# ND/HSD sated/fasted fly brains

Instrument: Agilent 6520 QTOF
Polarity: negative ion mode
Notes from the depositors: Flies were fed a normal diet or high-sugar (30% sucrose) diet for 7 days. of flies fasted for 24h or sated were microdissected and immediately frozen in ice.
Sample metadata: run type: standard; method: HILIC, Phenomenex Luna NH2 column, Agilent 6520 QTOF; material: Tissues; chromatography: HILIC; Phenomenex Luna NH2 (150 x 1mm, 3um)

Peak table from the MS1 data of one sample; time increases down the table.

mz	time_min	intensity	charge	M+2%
235.183	3.85	7.0e2	-	-
439.273	3.85	6.6e2	-	-
351.221	3.87	9.3e2	-	-
199.171	3.89	7.8e2	-	-
727.990	3.90	6.3e2	-	-
131.034	3.94	6.3e2	-	-
337.207	3.95	1.1e3	-	-
381.232	3.95	8.4e2	-	-
307.194	3.97	1.8e3	-	-
245.184	3.97	1.0e3	-	-
337.201	3.99	1.1e3	-	-
367.214	3.99	8.1e2	-	-
250.145	3.99	7.8e2	-	-
285.046	4.04	1.1e3	-	-
272.062	4.04	8.6e2	-	-
323.189	4.04	7.6e2	-	-
367.219	4.04	6.9e2	-	-
609.077	4.05	1.2e3	-	-
503.253	4.05	7.0e2	-	-
135.970	4.05	6.9e2	-	-
464.270	4.05	6.7e2	-	-
427.310	4.05	6.2e2	-	-
113.023	4.07	9.7e2	-	-
531.101	4.07	9.2e2	-	-
143.036	4.07	8.7e2	-	-
233.043	4.09	8.6e2	-	-
315.039	4.09	7.9e2	-	-
431.211	4.09	6.5e2	-	-
309.173	4.10	8.6e2	-	-
292.893	4.10	7.5e2	-	-
112.984	4.10	6.4e2	-	-
94.980	4.12	6.1e2	-	-
192.901	4.15	7.4e2	-	-
353.201	4.15	7.3e2	-	-
138.017	4.15	6.3e2	-	-
279.163	4.17	1.3e3	-	-
205.159	4.17	7.6e2	-	-
129.091	4.17	6.8e2	-	-
249.029	4.19	1.2e3	-	-
339.199	4.22	1.8e3	1	-
227.201	4.22	7.0e2	-	-
235.181	4.24	7.7e2	-	-
186.971	4.24	7.0e2	-	-
728.000	4.24	6.2e2	-	-
653.301	4.25	1.6e3	-	-
283.070	4.27	8.0e2	-	-
253.077	4.27	7.9e2	-	-
248.045	4.29	1.8e3	-	-
443.139	4.29	1.2e3	-	-
235.064	4.29	6.4e2	-	-
475.226	4.30	1.4e3	1	-
367.358	4.30	9.7e2	-	-
138.019	4.30	7.9e2	-	-
156.949	4.32	9.7e2	-	-
179.056	4.32	7.7e2	-	-
349.017	4.34	1.0e3	-	-
233.049	4.34	8.1e2	-	-
227.203	4.34	6.8e2	-	-
118.980	4.35	8.7e2	-	-
430.129	4.35	6.9e2	-	-
535.258	4.37	1.3e3	-	-
155.947	4.37	1.3e3	-	-
194.938	4.37	1.2e3	-	-
113.025	4.37	8.9e2	-	-
243.076	4.37	7.8e2	-	-
177.042	4.39	1.1e3	-	-
174.958	4.40	1.4e3	-	-
191.056	4.40	1.2e3	-	-
288.991	4.40	6.8e2	-	-
605.996	4.40	6.1e2	-	-
314.042	4.42	1.6e3	-	-
198.066	4.42	1.0e3	-	-
149.046	4.45	8.9e2	-	-
152.931	4.45	7.3e2	-	-
194.941	4.47	1.3e3	-	-
191.055	4.47	1.1e3	-	-
71.014	4.47	9.2e2	-	-
1034.992	4.49	1.1e3	-	-
312.171	4.49	1.0e3	-	-
292.890	4.49	8.7e2	-	-
1042.040	4.49	7.6e2	-	-
521.239	4.50	1.2e3	-	-
1031.980	4.50	8.0e2	-	-
143.034	4.52	6.9e2	-	-
339.327	4.54	7.9e2	-	-
249.031	4.57	1.3e3	-	-
119.976	4.57	7.1e2	-	-
135.968	4.57	6.5e2	-	-
210.070	4.59	1.1e3	-	-
256.239	4.59	7.2e2	-	-
393.016	4.60	1.2e3	-	-
251.022	4.60	6.2e2	-	-
245.183	4.64	1.0e3	-	-
253.017	4.64	6.2e2	-	-
210.067	4.65	7.1e2	-	-
807.989	4.67	7.9e2	-	-
150.936	4.67	6.2e2	-	-
349.013	4.69	8.5e2	-	-
315.041	4.69	6.3e2	-	-
292.889	4.70	8.4e2	-	-
176.930	4.70	6.3e2	-	-
435.086	4.72	8.0e2	-	-
706.992	4.72	7.5e2	-	-
507.229	4.72	6.3e2	-	-
112.984	4.72	6.2e2	-	-
210.922	4.82	1.6e3	-	-
468.994	4.82	1.2e3	-	-
270.881	4.82	1.0e3	-	-
292.892	4.85	9.8e2	-	-
179.055	4.85	6.6e2	-	-
211.065	4.85	6.2e2	-	-
429.126	4.87	1.2e3	-	-
254.902	4.89	8.2e2	-	-
235.178	4.89	6.9e2	-	-
156.946	4.90	1.2e3	-	-
285.047	4.90	1.0e3	-	-
176.929	4.90	6.7e2	-	-
352.854	4.90	6.5e2	-	-
210.073	4.95	7.8e2	-	-
706.994	4.95	6.9e2	-	-
177.042	4.97	9.5e2	-	-
310.897	4.97	6.4e2	-	-
380.255	5.00	9.2e2	-	-
396.862	5.02	6.9e2	-	-
235.182	5.04	7.4e2	-	-
261.057	5.05	7.9e2	-	-
135.971	5.05	7.4e2	-	-
435.082	5.07	8.6e2	-	-
285.045	5.09	1.2e3	-	-
257.923	5.10	7.3e2	-	-
254.959	5.10	7.2e2	-	-
330.914	5.12	7.6e2	-	-
198.955	5.12	7.5e2	-	-
288.907	5.12	6.5e2	-	-
270.879	5.14	1.3e3	-	-
177.039	5.14	9.7e2	-	-
234.923	5.14	7.5e2	-	-
292.893	5.17	1.2e3	-	-
337.898	5.17	6.3e2	-	-
286.911	5.19	1.9e3	-	-
292.889	5.20	1.3e3	-	-
156.949	5.20	1.1e3	-	-
252.098	5.24	9.8e2	-	-
248.046	5.24	7.2e2	-	-
281.248	5.25	1.5e3	-	-
234.921	5.25	7.3e2	-	-
270.251	5.25	7.2e2	-	-
310.898	5.27	8.1e2	-	-
352.851	5.27	8.0e2	-	-
312.040	5.27	6.9e2	-	-
134.971	5.29	9.2e2	-	-
121.031	5.29	7.3e2	-	-
156.944	5.30	1.1e3	-	-
249.032	5.32	1.1e3	-	-
271.080	5.32	6.2e2	-	-
254.906	5.34	7.7e2	-	-
233.043	5.35	1.1e3	-	-
301.217	5.37	1.1e3	-	-
246.045	5.39	7.8e2	-	-
468.990	5.39	7.1e2	-	-
396.859	5.39	6.4e2	-	-
429.127	5.39	6.2e2	-	-
338.893	5.44	9.5e2	-	-
337.898	5.45	9.9e2	-	-
177.041	5.45	7.9e2	-	-
338.900	5.47	6.2e2	-	-
286.912	5.49	1.3e3	-	-
288.908	5.49	8.4e2	-	-
301.215	5.50	1.1e3	-	-
435.080	5.52	1.0e3	-	-
246.050	5.54	6.2e2	-	-
177.043	5.59	1.0e3	-	-
249.026	5.60	1.2e3	-	-
330.915	5.60	8.7e2	-	-
234.922	5.62	8.4e2	-	-
352.854	5.62	6.9e2	-	-
969.006	5.65	6.4e2	-	-
263.047	5.65	6.1e2	-	-
313.038	5.67	1.4e3	-	-
272.879	5.67	6.6e2	-	-
312.907	5.70	9.0e2	-	-
254.904	5.72	7.2e2	-	-
435.080	5.74	1.0e3	1	-
390.018	5.74	6.4e2	-	-
435.086	5.77	1.2e3	1	-
270.882	5.79	1.2e3	-	-
253.020	5.79	7.0e2	-	-
1031.976	5.80	9.0e2	-	-
310.902	5.80	7.9e2	-	-
261.058	5.82	7.9e2	-	-
293.176	5.82	7.4e2	-	-
228.207	5.82	6.4e2	-	-
285.047	5.84	1.1e3	-	-
194.902	5.84	7.0e2	-	-
330.914	5.85	6.8e2	-	-
390.019	5.89	7.3e2	-	-
314.223	5.90	6.7e2	-	-
192.903	5.92	1.2e3	-	-
271.086	5.94	8.3e2	-	-
214.908	5.95	6.3e2	-	-
253.017	5.97	6.4e2	-	-
228.204	6.04	1.1e3	-	-
261.054	6.05	1.0e3	-	-
271.082	6.05	7.5e2	-	-
270.879	6.09	1.8e3	-	-
304.234	6.09	7.5e2	-	-
192.902	6.12	1.3e3	-	-
233.923	6.12	1.1e3	-	-
176.928	6.12	8.4e2	-	-
253.020	6.12	8.2e2	-	-
263.045	6.12	7.0e2	-	-
205.158	6.14	6.9e2	-	-
132.936	6.15	1.6e3	-	-
313.039	6.15	1.1e3	-	-
115.076	6.15	9.9e2	-	-
138.018	6.15	8.4e2	-	-
352.855	6.15	7.0e2	-	-
435.081	6.17	9.7e2	-	-
234.920	6.17	9.5e2	-	-
257.924	6.17	7.7e2	-	-
138.940	6.17	7.2e2	-	-
129.092	6.17	6.4e2	-	-
194.937	6.19	1.9e3	-	-
155.946	6.19	1.8e3	-	-
301.216	6.19	1.5e3	-	-
233.045	6.19	1.4e3	-	-
176.983	6.19	1.2e3	-	-
114.926	6.19	8.2e2	-	-
358.878	6.19	7.6e2	-	-
254.958	6.19	6.7e2	-	-
121.029	6.20	7.9e2	-	-
337.897	6.22	1.0e3	-	-
969.001	6.22	9.7e2	-	-
212.074	6.22	7.4e2	-	-
302.220	6.22	6.8e2	-	-
173.076	6.22	6.5e2	-	-
292.890	6.24	1.6e3	-	-
209.069	6.24	1.1e3	-	-
691.976	6.25	1.3e3	-	-
233.923	6.25	1.0e3	-	-
807.990	6.25	9.3e2	-	-
1031.982	6.25	9.2e2	-	-
261.058	6.25	8.2e2	-	-
256.237	6.25	8.1e2	-	-
335.901	6.27	1.3e3	-	-
330.915	6.29	1.1e3	-	-
112.985	6.29	7.9e2	-	-
1034.992	6.30	1.0e3	-	-
134.972	6.30	9.5e2	-	-
352.854	6.30	8.3e2	-	-
330.979	6.30	6.9e2	-	-
235.181	6.32	9.8e2	-	-
294.888	6.32	6.2e2	-	-
386.819	6.32	6.2e2	-	-
396.862	6.34	9.6e2	-	-
234.923	6.34	9.0e2	-	-
176.929	6.34	7.9e2	-	-
271.084	6.34	7.2e2	-	-
233.047	6.35	1.5e3	-	-
447.134	6.35	1.1e3	-	-
288.908	6.35	9.9e2	-	-
259.920	6.35	7.3e2	-	-
254.904	6.37	1.0e3	-	-
253.023	6.37	8.5e2	-	-
310.897	6.37	7.7e2	-	-
272.880	6.39	7.9e2	-	-
212.913	6.39	7.0e2	-	-
120.038	6.40	1.4e3	-	-
213.186	6.40	1.2e3	-	-
186.973	6.40	1.1e3	-	-
312.905	6.42	1.3e3	-	-
338.894	6.42	1.0e3	-	-
706.993	6.42	8.8e2	-	-
285.047	6.44	1.5e3	-	-
176.926	6.45	8.9e2	-	-
435.083	6.47	1.5e3	-	-
209.068	6.50	9.6e2	-	-
135.971	6.52	8.7e2	-	-
417.073	6.52	7.8e2	-	-
177.036	6.57	1.0e3	-	-
254.906	6.57	8.5e2	-	-
138.020	6.57	8.2e2	-	-
270.884	6.59	1.2e3	-	-
156.944	6.65	9.6e2	-	-
213.183	6.65	6.8e2	-	-
354.854	6.65	6.6e2	-	-
121.029	6.67	6.6e2	-	-
270.879	6.70	1.3e3	-	-
1042.042	6.70	7.4e2	-	-
396.865	6.72	6.3e2	-	-
337.896	6.75	7.6e2	-	-
310.898	6.77	6.7e2	-	-
121.027	6.84	7.0e2	-	-
210.923	6.87	1.9e3	-	-
212.911	6.87	6.3e2	-	-
177.041	6.89	1.2e3	-	-
352.858	6.89	7.3e2	-	-
338.899	6.90	6.2e2	-	-
337.900	6.92	8.1e2	-	-
254.906	6.92	7.4e2	-	-
292.893	6.95	1.3e3	-	-
352.852	6.95	6.1e2	-	-
212.073	6.97	8.2e2	-	-
254.955	6.97	6.7e2	-	-
254.903	7.04	9.2e2	-	-
205.157	7.04	7.2e2	-	-
257.926	7.05	6.4e2	-	-
1031.981	7.07	8.1e2	-	-
271.082	7.10	7.3e2	-	-
352.855	7.12	8.3e2	-	-
254.959	7.14	8.5e2	-	-
150.935	7.15	7.1e2	-	-
132.936	7.17	1.4e3	-	-
115.076	7.17	1.1e3	-	-
380.902	7.17	7.1e2	-	-
168.964	7.17	6.3e2	-	-
214.912	7.17	6.1e2	-	-
249.025	7.19	1.7e3	-	-
209.068	7.19	1.2e3	-	-
121.029	7.19	1.0e3	-	-
288.909	7.19	1.0e3	-	-
177.038	7.19	9.5e2	-	-
337.897	7.19	9.0e2	-	-
211.133	7.19	8.0e2	-	-
241.215	7.19	7.3e2	-	-
259.920	7.19	6.4e2	-	-
388.813	7.19	6.2e2	-	-
152.935	7.19	6.2e2	-	-
176.982	7.20	1.5e3	-	-
285.045	7.20	1.5e3	-	-
285.181	7.20	9.2e2	-	-
152.035	7.20	6.7e2	-	-
270.880	7.22	1.7e3	-	-
135.031	7.22	1.6e3	-	-
192.904	7.22	1.3e3	-	-
177.041	7.22	1.2e3	-	-
138.939	7.22	9.1e2	-	-
129.092	7.22	8.2e2	-	-
338.895	7.22	7.5e2	-	-
396.858	7.22	7.0e2	-	-
261.057	7.24	1.1e3	-	-
94.981	7.24	8.2e2	-	-
225.080	7.24	6.3e2	-	-
253.020	7.27	9.6e2	-	-
605.994	7.29	7.5e2	-	-
310.898	7.30	7.3e2	-	-
212.073	7.30	7.3e2	-	-
391.017	7.32	7.1e2	-	-
168.963	7.32	6.3e2	-	-
881.024	7.32	6.1e2	-	-
234.920	7.34	1.2e3	-	-
176.929	7.37	1.0e3	-	-
233.924	7.37	9.1e2	-	-
983.996	7.39	1.5e3	-	-
233.922	7.40	9.8e2	-	-
261.057	7.40	8.4e2	-	-
606.000	7.40	8.1e2	-	-
215.041	7.40	6.6e2	-	-
177.039	7.42	1.1e3	-	-
380.902	7.45	6.4e2	-	-
267.157	7.47	8.0e2	-	-
254.904	7.47	7.5e2	-	-
185.155	7.49	8.5e2	-	-
267.162	7.49	7.0e2	-	-
284.096	7.49	6.3e2	-	-
293.177	7.50	7.4e2	-	-
205.161	7.54	7.0e2	-	-
358.882	7.54	6.2e2	-	-
259.920	7.55	7.6e2	-	-
234.923	7.60	1.1e3	-	-
256.236	7.60	8.3e2	-	-
261.055	7.62	1.0e3	-	-
293.177	7.64	1.5e3	-	-
257.922	7.64	6.9e2	-	-
310.898	7.65	6.6e2	-	-
249.028	7.67	1.6e3	-	-
214.909	7.69	6.4e2	-	-
391.015	7.70	7.3e2	-	-
1015.984	7.72	1.7e3	-	-
177.041	7.72	1.1e3	-	-
237.082	7.75	6.5e2	-	-
233.920	7.79	8.9e2	-	-
330.912	7.80	1.0e3	-	-
313.179	7.82	1.2e3	-	-
205.161	7.82	6.3e2	-	-
271.085	7.84	8.1e2	-	-
260.920	7.85	6.7e2	-	-
292.888	7.87	1.5e3	-	-
261.058	7.89	1.1e3	-	-
253.017	7.89	9.4e2	-	-
213.961	7.89	8.4e2	-	-
727.992	7.89	7.1e2	-	-
267.158	7.89	6.4e2	-	-
270.880	7.92	1.9e3	-	-
119.975	7.92	1.4e3	-	-
358.878	7.92	7.7e2	-	-
257.924	7.92	7.6e2	-	-
138.020	7.92	6.6e2	-	-
214.907	7.92	6.4e2	-	-
205.157	7.94	7.0e2	-	-
